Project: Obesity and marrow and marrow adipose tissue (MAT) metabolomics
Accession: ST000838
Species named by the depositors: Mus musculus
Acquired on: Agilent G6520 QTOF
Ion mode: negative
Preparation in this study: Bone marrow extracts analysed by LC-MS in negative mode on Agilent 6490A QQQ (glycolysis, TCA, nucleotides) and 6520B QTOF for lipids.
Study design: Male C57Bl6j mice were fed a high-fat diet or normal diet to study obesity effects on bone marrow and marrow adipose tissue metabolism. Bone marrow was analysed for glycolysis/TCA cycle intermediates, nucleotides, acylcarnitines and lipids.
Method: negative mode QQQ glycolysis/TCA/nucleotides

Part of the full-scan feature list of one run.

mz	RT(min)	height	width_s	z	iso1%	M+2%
136.935	29.84	3.6e2	15	-	-	-
269.247	29.84	3.4e2	6	-	-	-
241.220	29.85	4.5e2	11	-	-	-
490.272	29.85	3.9e2	7	-	-	-
293.890	29.87	7.6e2	27	-	-	-
372.864	29.87	4.4e2	8	-	-	-
397.866	29.89	5.8e2	37	-	-	-
371.869	29.89	5.2e2	35	-	-	-
530.321	29.89	5.2e2	15	-	-	-
276.048	29.89	3.8e2	11	-	-	-
265.149	29.90	6.0e2	37	-	-	-
272.882	29.90	5.9e2	11	-	-	-
430.974	29.90	5.6e2	38	-	-	-
130.992	29.90	4.8e2	8	-	-	-
325.187	29.92	7.7e2	9	-	-	-
313.906	29.92	4.6e2	34	-	-	-
270.901	29.94	7.8e2	17	-	-	-
253.020	29.94	4.7e2	17	-	-	-
293.180	29.94	4.4e2	28	-	-	-
164.836	29.95	6.5e2	26	-	-	-
472.249	29.95	5.6e2	29	-	-	-
272.885	29.97	5.9e2	32	-	-	-
348.876	29.97	5.1e2	19	-	-	-
440.875	29.97	4.2e2	8	-	-	-
335.902	29.99	6.9e2	18	-	-	-
462.266	29.99	6.1e2	19	-	-	-
412.824	29.99	5.9e2	41	-	-	-
529.290	29.99	4.2e2	7	-	-	-
249.974	30.00	8.0e2	11	-	-	-
501.264	30.00	7.4e2	9	-	-	-
168.987	30.00	5.3e2	9	-	-	-
259.923	30.00	4.5e2	10	-	-	-
260.919	30.00	3.7e2	8	-	-	-
474.844	30.02	8.5e2	22	-	-	-
444.236	30.02	6.3e2	8	-	-	-
419.211	30.02	4.3e2	12	-	-	-
517.277	30.03	5.0e2	9	-	-	-
446.239	30.03	4.5e2	13	-	-	-
345.092	30.05	8.1e2	36	-	-	-
294.890	30.05	6.7e2	51	-	-	-
456.830	30.05	3.4e2	19	-	-	-
130.994	30.07	5.9e2	8	-	-	-
330.921	30.08	7.9e2	48	-	-	-
486.257	30.08	6.2e2	17	-	-	-
335.906	30.08	4.8e2	7	-	-	-
430.835	30.08	4.6e2	6	-	-	-
290.906	30.10	6.1e2	20	-	-	-
257.928	30.10	5.9e2	39	-	-	-
530.312	30.10	4.7e2	11	-	-	-
280.987	30.10	3.7e2	7	-	-	-
499.279	30.12	4.2e2	7	-	-	-
430.983	30.13	3.6e2	9	-	-	-
130.992	30.17	5.3e2	9	-	-	-
444.237	30.17	4.5e2	6	-	-	-
253.220	30.17	4.0e2	18	-	-	-
249.977	30.18	8.4e2	12	-	-	-
463.267	30.18	7.8e2	32	-	-	-
274.054	30.18	6.2e2	16	-	-	-
248.045	30.20	4.2e2	7	-	-	-
473.268	30.20	3.5e2	7	-	-	-
230.987	30.22	6.3e2	7	-	-	-
180.989	30.22	4.2e2	19	-	-	-
338.895	30.22	4.0e2	9	-	-	-
337.901	30.23	6.5e2	14	-	-	-
280.984	30.23	5.2e2	12	-	-	-
486.256	30.25	4.9e2	7	-	-	-
727.359	30.25	4.0e2	20	-	-	-
199.806	30.27	5.1e2	30	-	-	-
517.286	30.27	4.1e2	5	-	-	-
367.888	30.28	4.7e2	58	-	-	-
211.931	30.28	4.1e2	22	-	-	-
446.235	30.30	4.5e2	15	-	-	-
337.897	30.30	4.3e2	10	-	-	-
504.292	30.30	4.2e2	7	-	-	-
155.949	30.30	3.5e2	4	-	-	-
330.978	30.32	4.3e2	10	-	-	-
490.281	30.32	3.9e2	15	-	-	-
502.263	30.32	3.8e2	14	-	-	-
418.230	30.32	3.5e2	8	-	-	-
248.042	30.33	4.9e2	18	-	-	-
176.046	30.35	5.7e2	26	-	-	-
346.882	30.37	7.4e2	11	-	-	-
671.332	30.37	3.6e2	17	-	-	-
368.883	30.38	3.4e2	10	-	-	-
380.977	30.42	6.6e2	22	-	-	-
270.901	30.42	6.3e2	32	-	-	-
663.342	30.42	3.5e2	13	-	-	-
473.273	30.43	4.1e2	13	-	-	-
257.929	30.45	5.7e2	15	-	-	-
338.900	30.45	4.9e2	17	-	-	-
395.868	30.45	3.8e2	14	-	-	-
272.887	30.47	7.7e2	20	-	-	-
136.892	30.47	6.7e2	37	-	-	-
529.291	30.47	5.8e2	69	-	-	-
440.874	30.47	5.4e2	13	-	-	-
412.824	30.47	4.3e2	15	-	-	-
356.999	30.47	3.6e2	5	-	-	-
233.063	30.48	3.7e2	12	-	-	-
291.101	30.48	3.5e2	9	-	-	-
171.139	30.48	3.4e2	11	-	-	-
329.094	30.50	3.9e2	15	-	-	-
372.872	30.50	3.7e2	9	-	-	-
513.294	30.52	5.6e2	70	-	-	-
352.858	30.53	7.4e2	37	-	-	-
164.836	30.53	6.7e2	76	-	-	-
348.877	30.53	6.5e2	39	-	-	-
259.925	30.53	4.1e2	18	-	-	-
338.896	30.55	4.9e2	12	-	-	-
280.986	30.55	4.4e2	8	-	-	-
326.022	30.55	4.0e2	52	-	-	-
293.182	30.55	3.6e2	6	-	-	-
270.898	30.57	4.5e2	13	-	-	-
530.320	30.57	4.4e2	17	-	-	-
398.862	30.57	4.1e2	13	-	-	-
325.185	30.58	7.1e2	32	-	-	-
330.975	30.58	4.9e2	18	-	-	-
339.036	30.60	6.8e2	14	-	-	-
290.906	30.60	6.8e2	27	-	-	-
380.979	30.62	5.2e2	59	-	-	-
253.022	30.62	5.2e2	10	-	-	-
501.267	30.65	7.8e2	73	-	-	-
337.898	30.65	6.0e2	15	-	-	-
371.870	30.65	5.2e2	13	-	-	-
330.918	30.66	6.7e2	26	-	-	-
442.870	30.66	5.9e2	47	-	-	-
227.203	30.66	5.9e2	33	-	-	-
198.954	30.68	6.1e2	35	-	-	-
279.233	30.68	5.5e2	71	-	-	-
265.146	30.68	4.5e2	45	-	-	-
430.975	30.68	4.1e2	12	-	-	-
515.282	30.70	7.9e2	24	-	-	-
174.958	30.70	5.5e2	10	-	-	-
290.910	30.70	5.1e2	8	-	-	-
199.804	30.70	4.3e2	8	-	-	-
249.114	30.71	6.6e2	8	-	-	-
272.887	30.73	6.8e2	24	-	-	-
325.181	30.73	6.6e2	5	-	-	-
274.053	30.73	6.0e2	20	-	-	-
230.986	30.73	5.2e2	10	-	-	-
345.090	30.75	6.2e2	12	-	-	-
261.059	30.75	5.6e2	38	-	-	-
486.253	30.75	4.4e2	16	-	-	-
397.869	30.75	4.2e2	7	-	-	-
180.989	30.75	4.1e2	16	-	-	-
176.046	30.76	6.2e2	21	-	-	-
248.045	30.76	4.4e2	27	-	-	-
248.048	30.78	3.9e2	8	-	-	-
130.993	30.80	4.7e2	16	-	-	-
257.928	30.81	7.3e2	32	-	-	-
517.280	30.81	5.2e2	35	-	-	-
502.266	30.81	3.7e2	18	-	-	-
345.095	30.83	5.8e2	9	-	-	-
337.902	30.83	5.2e2	11	-	-	-
488.288	30.85	5.7e2	16	-	-	-
371.866	30.85	4.0e2	7	-	-	-
316.066	30.88	3.5e2	8	-	-	-
290.910	30.90	6.9e2	8	-	-	-
274.056	30.90	5.6e2	5	-	-	-
227.201	30.90	5.2e2	15	-	-	-
430.974	30.90	4.3e2	6	-	-	-
488.283	30.91	5.7e2	16	-	-	-
294.893	30.91	4.7e2	11	-	-	-
311.906	30.93	8.3e2	122	-	-	-
199.806	30.93	4.8e2	14	-	-	-
289.912	30.95	8.3e2	14	-	-	-
272.884	30.98	6.3e2	22	-	-	-
294.889	31.01	5.3e2	20	-	-	-
259.923	31.01	4.0e2	6	-	-	-
337.904	31.03	4.7e2	4	-	-	-
635.356	31.03	4.4e2	12	-	-	-
530.310	31.03	3.7e2	15	-	-	-
486.254	31.05	4.1e2	6	-	-	-
176.045	31.08	5.9e2	28	-	-	-
198.953	31.08	5.1e2	12	-	-	-
309.099	31.08	3.9e2	7	-	-	-
488.277	31.10	5.8e2	15	-	-	-
397.867	31.10	3.6e2	17	-	-	-
249.115	31.11	7.3e2	5	-	-	-
472.245	31.11	3.6e2	9	-	-	-
330.917	31.15	5.5e2	12	-	-	-
474.843	31.15	4.3e2	18	-	-	-
241.221	31.16	3.5e2	7	-	-	-
289.909	31.18	8.6e2	14	-	-	-
269.250	31.18	5.2e2	25	-	-	-
338.895	31.18	4.1e2	10	-	-	-
470.255	31.21	5.7e2	22	-	-	-
253.220	31.21	4.3e2	25	-	-	-
130.993	31.23	4.7e2	45	-	-	-
248.044	31.25	5.5e2	11	-	-	-
486.253	31.25	4.6e2	40	-	-	-
180.990	31.25	4.1e2	12	-	-	-
261.060	31.25	3.7e2	9	-	-	-
325.184	31.26	7.1e2	31	-	-	-
335.902	31.26	5.0e2	12	-	-	-
326.022	31.26	4.0e2	12	-	-	-
501.265	31.28	7.4e2	26	-	-	-
227.202	31.28	4.2e2	8	-	-	-
412.828	31.28	4.0e2	8	-	-	-
253.216	31.28	3.6e2	7	-	-	-
395.869	31.28	3.6e2	8	-	-	-
